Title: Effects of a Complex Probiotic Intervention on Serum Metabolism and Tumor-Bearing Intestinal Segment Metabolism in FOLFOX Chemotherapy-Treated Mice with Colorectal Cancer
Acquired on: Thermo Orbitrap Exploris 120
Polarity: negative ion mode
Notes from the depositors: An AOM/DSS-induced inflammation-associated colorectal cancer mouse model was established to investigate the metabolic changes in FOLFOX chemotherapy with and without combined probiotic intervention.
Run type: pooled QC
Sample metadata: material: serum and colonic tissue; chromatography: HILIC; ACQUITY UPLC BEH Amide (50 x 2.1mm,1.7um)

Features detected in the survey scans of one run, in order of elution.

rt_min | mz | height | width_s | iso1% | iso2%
4.52 | 306.961 | 1.1e6 | 3 | - | -
4.52 | 357.946 | 8.4e5 | 8 | - | -
4.52 | 672.936 | 7.4e5 | 5 | 10 | -
4.52 | 335.964 | 5.9e5 | 7 | - | -
4.52 | 433.941 | 5.7e5 | 7 | - | -
4.52 | 531.917 | 5.5e5 | 8 | - | -
4.52 | 158.925 | 5.1e5 | 21 | - | -
4.52 | 715.980 | 4.2e5 | 5 | - | -
4.52 | 792.894 | 3.0e5 | 5 | - | -
4.52 | 813.957 | 2.7e5 | 5 | - | -
4.52 | 400.988 | 2.6e5 | 6 | - | -
4.52 | 629.894 | 2.3e5 | 9 | - | -
4.52 | 222.014 | 2.3e5 | 9 | - | -
4.52 | 569.873 | 2.2e5 | 9 | - | -
4.52 | 710.892 | 1.9e5 | 7 | - | -
4.53 | 390.899 | 4.0e5 | 10 | - | -
4.53 | 553.900 | 3.7e5 | 9 | - | -
4.53 | 651.876 | 3.6e5 | 9 | - | -
4.53 | 275.943 | 2.5e5 | 8 | - | -
4.53 | 749.852 | 2.0e5 | 8 | - | -
4.53 | 477.906 | 1.6e5 | 9 | - | -
4.55 | 400.027 | 1.1e6 | 2 | - | -
4.55 | 462.065 | 7.3e5 | 3 | - | -
4.55 | 230.529 | 3.8e5 | 2 | - | -
4.55 | 554.121 | 3.3e5 | 3 | - | -
4.55 | 667.062 | 2.6e5 | 3 | 30 | 62
4.55 | 560.042 | 2.1e5 | 3 | - | -
4.56 | 305.067 | 2.0e6 | 3 | 24 | -
4.56 | 709.119 | 1.7e6 | 3 | 28 | 14
4.56 | 807.096 | 3.2e5 | 3 | 28 | -
4.56 | 633.124 | 2.9e5 | 3 | - | -
4.56 | 731.101 | 2.7e5 | 3 | - | -
4.56 | 829.077 | 1.7e5 | 3 | - | -
4.56 | 905.073 | 1.6e5 | 3 | - | -
4.57 | 358.964 | 1.6e5 | 2 | - | -
4.58 | 191.030 | 4.3e5 | 36 | - | -
4.60 | 812.959 | 2.1e5 | 7 | - | -
4.61 | 421.053 | 3.1e5 | 5 | - | -
4.61 | 714.983 | 2.5e5 | 6 | - | -
4.61 | 323.076 | 2.4e5 | 6 | 27 | -
